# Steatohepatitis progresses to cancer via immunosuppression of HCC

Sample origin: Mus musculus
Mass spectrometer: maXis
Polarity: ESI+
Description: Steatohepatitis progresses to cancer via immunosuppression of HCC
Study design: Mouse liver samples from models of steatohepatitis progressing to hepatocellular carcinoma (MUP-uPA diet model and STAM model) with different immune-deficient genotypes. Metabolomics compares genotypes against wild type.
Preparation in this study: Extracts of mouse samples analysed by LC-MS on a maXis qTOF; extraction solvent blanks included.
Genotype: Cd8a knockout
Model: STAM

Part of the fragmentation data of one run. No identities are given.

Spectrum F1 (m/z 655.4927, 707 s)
mz,intensity
653.472,999
655.488,940
376.258,263
374.245,137
652.471,59
95.086,57
652.428,54
545.484,51
229.201,50
543.485,48
319.185,46
195.096,44
355.263,43
169.046,42
561.485,42
357.276,40
375.262,39
391.359,39
196.105,37
156.041,36
527.475,36
305.164,34
358.242,34
408.312,33
521.257,33
525.295,33
635.543,33
199.130,32

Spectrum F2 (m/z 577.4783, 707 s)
mz,intensity
575.466,999
574.456,474
577.477,474
559.470,462
539.444,361
561.482,319
133.102,261
557.452,259
574.420,251
111.118,231
560.467,231
263.237,198
562.500,196
543.489,186
542.466,183
137.134,176
389.338,176
558.458,158
279.233,151
575.361,151
123.118,148
523.442,148
377.336,146
109.100,143
121.100,143
135.119,141
395.350,141
463.383,141

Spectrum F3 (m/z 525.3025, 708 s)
mz,intensity
525.300,999
469.242,69
470.238,37
216.023,36
523.599,25
468.232,25
523.382,24
523.292,18
485.366,18
233.058,18
202.099,16
299.130,15
121.103,14
236.250,14
411.159,13
141.089,12
176.067,12
201.085,12
229.086,12
276.236,12
478.394,12
482.331,12
175.990,12
190.034,12
453.298,12
492.391,12
522.463,12
206.113,11

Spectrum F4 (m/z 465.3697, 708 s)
mz,intensity
465.373,999
463.378,739
463.314,182
445.372,114
139.077,103
417.375,95
81.071,84
264.264,69
125.058,60
217.127,60
446.368,52
249.152,50
319.292,50
342.847,50
85.105,47
98.032,47
308.025,46
99.036,43
463.278,41
302.846,39
123.111,38
223.137,38
247.248,38
289.102,38
327.261,38
459.764,38
105.069,37
191.143,35

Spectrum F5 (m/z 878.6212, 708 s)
mz,intensity
264.271,999
536.506,784
518.497,559
860.609,474
519.496,244
554.519,227
252.271,215
282.281,207
265.270,197
520.507,194
537.508,158
861.616,134
283.286,109
538.506,95
506.491,85
266.278,72
862.605,65
539.510,56
272.260,55
555.513,55
806.095,54
878.618,54
531.495,52
169.102,47
516.091,47
645.526,45
233.188,44
521.537,44

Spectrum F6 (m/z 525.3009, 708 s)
mz,intensity
525.304,999
411.164,90
469.241,83
485.369,76
470.245,69
468.227,67
523.372,65
233.059,61
202.101,53
234.066,42
522.587,36
468.162,35
138.057,34
412.167,34
299.138,33
451.419,32
308.146,31
481.308,30
482.288,30
486.363,30
203.016,29
259.239,29
483.435,28
111.115,27
354.083,26
257.150,25
113.128,24
328.196,24

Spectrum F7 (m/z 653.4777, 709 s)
mz,intensity
653.477,999
376.258,315
650.491,177
651.517,143
169.050,117
149.132,114
633.511,112
121.100,84
210.077,83
650.440,78
635.522,72
277.220,68
279.240,68
371.251,62
107.059,55
615.504,52
361.306,50
601.517,50
392.349,49
471.367,47
179.148,46
560.405,46
640.081,46
98.062,44
177.163,44
215.087,44
221.190,44
355.261,44

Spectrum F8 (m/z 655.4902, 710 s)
mz,intensity
655.488,999
653.475,522
376.257,307
377.262,118
374.242,46
652.521,34
355.259,32
381.164,32
302.224,27
375.281,24
653.747,24
227.180,23
445.354,23
319.189,23
552.357,22
525.453,22
188.013,20
202.166,20
652.475,20
427.259,19
634.503,19
333.280,19
547.443,19
563.471,19
652.422,19
219.174,18
235.124,18
320.210,18

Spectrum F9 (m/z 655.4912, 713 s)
mz,intensity
655.489,999
376.256,209
653.478,155
377.266,55
319.192,37
302.222,23
652.474,22
169.089,20
95.084,19
429.370,16
156.044,15
235.136,14
635.522,14
224.078,13
140.078,13
560.470,12
225.111,12
498.132,12
272.227,11
453.326,11
139.113,11
545.501,11
123.119,11
450.277,11
487.001,11
180.105,10
233.108,10
243.211,10

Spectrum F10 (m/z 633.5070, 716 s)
mz,intensity
633.510,999
631.492,264
630.480,243
615.499,94
541.462,83
539.449,76
523.447,65
542.464,61
616.501,61
175.149,52
161.133,47
495.448,46
233.166,40
302.254,40
133.108,39
135.118,37
563.429,36
219.212,34
315.259,34
451.253,34
131.077,32
629.469,32
614.680,31
524.441,30
181.121,29
133.063,28
367.276,27
151.112,27

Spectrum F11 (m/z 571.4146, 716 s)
mz,intensity
569.418,999
214.158,708
173.152,617
115.111,542
571.421,501
185.133,451
243.177,388
568.565,382
569.485,260
289.238,197
99.080,160
370.270,157
387.270,147
233.176,144
569.575,144
300.288,138
568.402,138
558.461,135
101.098,132
231.194,132
487.329,128
428.370,125
539.449,125
553.416,122
473.345,119
569.279,116
536.398,113
97.100,106

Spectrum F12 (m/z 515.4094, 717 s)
mz,intensity
279.232,999
207.175,867
515.405,678
142.939,593
512.472,387
513.409,294
208.179,205
317.247,205
513.471,205
280.232,190
317.286,190
318.283,182
144.940,174
359.266,174
414.354,155
205.201,151
300.210,151
513.304,151
357.281,143
390.304,143
127.070,139
179.148,135
219.173,135
117.089,128
209.167,128
497.392,128
93.074,124
242.176,124

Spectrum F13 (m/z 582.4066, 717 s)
mz,intensity
582.404,999
579.441,99
562.498,78
561.483,60
580.449,53
544.481,40
580.503,37
579.497,35
81.032,34
135.118,29
563.441,28
545.490,27
579.913,27
263.235,25
101.096,24
377.342,24
119.084,23
177.120,22
361.281,21
563.472,21
205.202,21
543.476,20
302.327,19
151.150,18
293.239,18
225.169,17
273.135,16
266.296,16

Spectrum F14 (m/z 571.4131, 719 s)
mz,intensity
115.114,999
569.420,698
173.155,618
214.161,490
81.030,440
569.364,403
185.141,363
569.563,298
219.174,294
243.176,265
568.402,243
300.289,236
272.203,196
429.277,196
371.247,171
220.177,167
231.199,156
233.178,156
441.380,153
181.118,142
301.216,138
569.491,138
156.046,131
523.376,131
249.210,127
140.084,124
159.137,124
235.211,124

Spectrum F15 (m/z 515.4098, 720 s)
mz,intensity
207.176,999
279.232,762
515.412,596
142.939,507
242.164,300
209.156,263
513.477,240
300.203,218
459.353,218
513.397,218
317.288,211
261.220,192
299.238,192
192.147,178
512.462,174
144.943,159
317.248,159
299.194,137
109.102,133
85.029,130
91.055,126
389.308,126
243.132,122
181.137,118
263.211,118
301.174,115
359.250,111
371.287,111

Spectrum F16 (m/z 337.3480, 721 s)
mz,intensity
337.346,999
325.085,97
195.066,87
226.152,87
293.068,84
179.985,81
95.086,70
280.293,65
229.046,62
303.300,62
335.220,62
99.116,60
125.093,60
137.133,60
276.847,60
229.902,57
207.104,51
317.292,49
319.347,49
131.087,46
179.036,43

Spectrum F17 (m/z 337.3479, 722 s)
mz,intensity
337.348,999
95.087,209
317.288,136
161.151,117
121.074,98
82.073,92
335.305,82
83.086,79
131.007,79
223.171,76
237.143,76
267.257,70
230.914,63
247.045,63
267.050,60
123.121,57
175.124,57
268.265,57
201.039,54
245.034,44
237.067,41

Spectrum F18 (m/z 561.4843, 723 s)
mz,intensity
561.491,999
558.468,355
559.481,244
559.385,190
559.437,161
545.498,133
543.477,132
559.133,113
307.267,111
279.236,108
221.190,102
546.510,99
175.136,95
525.463,95
133.106,85
541.458,85
111.118,74
289.254,72
199.036,67
118.094,64
173.162,63
270.282,63
499.291,61
247.147,60
544.467,60
527.475,56
279.171,55
559.614,55

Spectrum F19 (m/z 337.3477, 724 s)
mz,intensity
337.348,999
229.048,113
249.259,108
122.033,90
308.929,84
335.301,84
162.116,79
289.251,74
109.103,71
319.342,69
234.129,66
318.299,58
135.092,53
181.053,53
317.296,42
335.225,37
200.996,32

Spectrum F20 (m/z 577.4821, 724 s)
mz,intensity
575.465,999
559.475,956
577.489,653
391.360,517
279.231,346
214.151,333
562.496,286
558.470,269
575.344,256
561.483,252
541.472,239
164.919,230
560.474,230
574.467,222
284.305,205
264.252,201
392.374,196
266.281,192
429.375,175
575.587,175
449.372,171
463.382,166
544.471,166
571.935,166
125.096,158
305.254,158
574.536,158
352.255,154

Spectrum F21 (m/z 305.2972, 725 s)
mz,intensity
305.295,999
303.239,58
288.269,55
91.057,53
262.059,53
245.152,45
80.063,43
209.013,43
234.826,43
192.161,39
273.794,35
303.211,29

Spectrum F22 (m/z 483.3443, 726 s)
mz,intensity
483.343,999
468.321,117
481.365,88
437.336,73
217.044,47
468.284,35
468.918,34
470.322,30
481.251,30
377.261,29
119.093,25
400.700,25
469.321,25
148.050,23
397.742,23
314.294,23
235.054,22
177.088,20
163.080,19
266.176,19
391.355,19
399.334,19
409.379,19
251.188,18
83.083,16
440.429,16
182.102,16
438.331,16

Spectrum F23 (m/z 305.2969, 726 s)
mz,intensity
305.299,999
135.090,97
262.202,91
290.273,86
93.070,83
137.078,75
245.110,64
269.094,64
303.193,64
94.001,61
109.074,53
241.086,50
247.922,47

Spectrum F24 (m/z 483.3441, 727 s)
mz,intensity
483.345,999
468.327,119
481.364,113
441.307,86
217.046,69
480.508,69
437.329,65
468.287,53
481.503,53
289.256,49
438.332,47
469.335,47
463.364,40
257.217,37
299.059,37
481.438,37
221.020,33
441.269,33
321.263,32
109.102,30
439.398,30
183.117,29
427.395,29
446.378,29
425.263,28
442.310,28
91.056,26
243.068,25

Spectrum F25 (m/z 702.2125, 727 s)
mz,intensity
371.100,999
299.062,967
355.074,892
445.120,612
359.031,525
356.069,494
223.063,370
167.056,338
225.041,320
285.006,306
700.500,297
699.511,283
372.102,280
699.560,280
446.122,277
300.061,266
281.052,191
698.488,167
429.087,165
286.009,153
297.078,147
490.059,139
371.055,130
227.034,127
448.125,127
520.147,124
581.487,124
101.064,121

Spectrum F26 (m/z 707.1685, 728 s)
mz,intensity
707.168,999
705.516,97
373.102,30
371.103,28
447.120,28
299.066,28
357.069,25
704.512,25
429.087,18
301.063,16
355.068,16
225.046,15
703.477,14
224.069,14
375.098,13
703.529,13
101.073,12
431.085,12
372.108,11
223.070,11
704.422,11
705.451,11
356.073,10
703.423,10
705.394,10
229.129,9
318.179,8
127.122,8

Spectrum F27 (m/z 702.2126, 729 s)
mz,intensity
355.071,999
371.100,943
699.514,774
299.065,619
700.516,436
372.094,415
445.116,411
359.030,324
285.007,295
223.066,239
360.027,225
283.031,200
563.508,183
376.291,172
449.117,169
286.010,158
463.151,155
267.001,148
281.051,144
446.121,144
117.092,141
195.001,137
447.123,137
225.061,130
285.207,130
698.414,130
375.077,127
300.064,116

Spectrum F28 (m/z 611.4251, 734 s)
mz,intensity
611.426,999
591.504,59
608.486,58
517.464,57
609.482,43
573.483,41
609.443,34
135.119,31
101.072,31
557.395,31
608.436,28
272.194,26
500.459,26
351.303,25
499.459,23
593.523,23
219.173,22
518.474,22
555.366,21
97.101,20
328.019,19
420.373,19
115.110,18
608.949,18
195.137,17
352.294,17
223.210,17
334.298,17

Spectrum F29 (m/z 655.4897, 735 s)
mz,intensity
655.492,999
653.476,52
376.261,48
652.523,25
653.442,25
652.474,19
377.272,18
511.468,17
149.131,14
617.521,10
355.266,10
156.039,10
374.303,10
403.046,10
617.392,10
635.513,9
101.071,9
229.096,8
210.075,8
621.389,8
302.220,7
483.398,7
125.074,7
163.146,7
235.127,7
279.238,7
378.276,7
563.443,7

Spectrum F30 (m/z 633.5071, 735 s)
mz,intensity
633.504,999
631.490,661
541.461,161
523.451,129
630.488,104
542.466,101
615.489,99
83.085,71
630.436,63
513.458,56
187.146,46
630.384,42
505.441,41
524.459,40
137.134,38
149.130,38
617.506,38
95.087,37
524.497,33
619.498,33
265.214,32
446.394,31
413.387,31
618.512,29
331.269,27
496.457,27
531.387,27
595.454,27
